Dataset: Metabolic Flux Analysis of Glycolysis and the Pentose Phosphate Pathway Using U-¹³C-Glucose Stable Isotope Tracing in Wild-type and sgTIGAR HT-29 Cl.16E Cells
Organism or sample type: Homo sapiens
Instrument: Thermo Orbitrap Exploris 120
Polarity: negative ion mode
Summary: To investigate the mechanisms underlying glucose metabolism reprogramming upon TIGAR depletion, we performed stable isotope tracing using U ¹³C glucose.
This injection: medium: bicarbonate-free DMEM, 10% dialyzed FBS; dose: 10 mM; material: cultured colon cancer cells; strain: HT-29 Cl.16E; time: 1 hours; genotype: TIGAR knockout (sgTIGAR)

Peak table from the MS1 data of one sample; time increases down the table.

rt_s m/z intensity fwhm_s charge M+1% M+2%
32 300.0878 1.9e5 1 - - -
32 411.2366 1.9e5 2 - - -
32 596.3935 1.9e5 2 - - -
32 760.5139 1.4e6 3 1 53 -
32 883.5347 9.0e5 3 1 48 -
32 885.5502 8.9e5 3 1 52 -
32 555.2932 6.7e5 4 - - -
32 509.2884 5.4e5 2 - - -
32 538.3515 5.4e5 3 1 32 -
32 201.1132 5.2e5 2 - - -
32 664.3816 3.8e5 2 1 40 -
32 125.0972 3.8e5 1 - - -
32 583.3348 3.0e5 2 - - -
32 585.3523 3.0e5 2 - - -
32 855.5033 2.6e5 3 1 57 -
32 782.4978 2.6e5 2 - - -
32 608.2605 2.5e5 3 - - -
32 911.5654 2.4e5 3 - - -
32 338.1223 2.4e5 1 - - -
32 287.1500 2.2e5 2 - - -
32 389.2545 2.0e5 2 - - -
32 772.5122 1.8e5 2 - - -
32 730.4666 1.7e5 2 - - -
33 807.5031 1.8e6 2 1 43 16
33 835.5344 1.7e6 2 1 56 17
33 602.3465 1.6e6 2 1 34 -
33 626.3463 1.5e6 2 1 34 -
33 833.5185 1.4e6 2 1 59 -
33 628.3625 1.1e6 2 1 31 -
33 506.3251 1.1e6 2 1 28 -
33 861.5501 1.1e6 2 1 44 -
33 578.3464 9.8e5 2 1 26 -
33 732.4823 9.2e5 2 1 54 -
33 504.2733 9.1e5 3 1 29 -
33 508.3409 8.7e5 2 1 27 -
33 557.3206 6.7e5 2 - - -
33 297.1343 6.6e5 1 - - -
33 492.3459 6.6e5 4 1 31 -
33 335.1477 6.6e5 2 - - -
33 600.3308 6.2e5 2 1 33 -
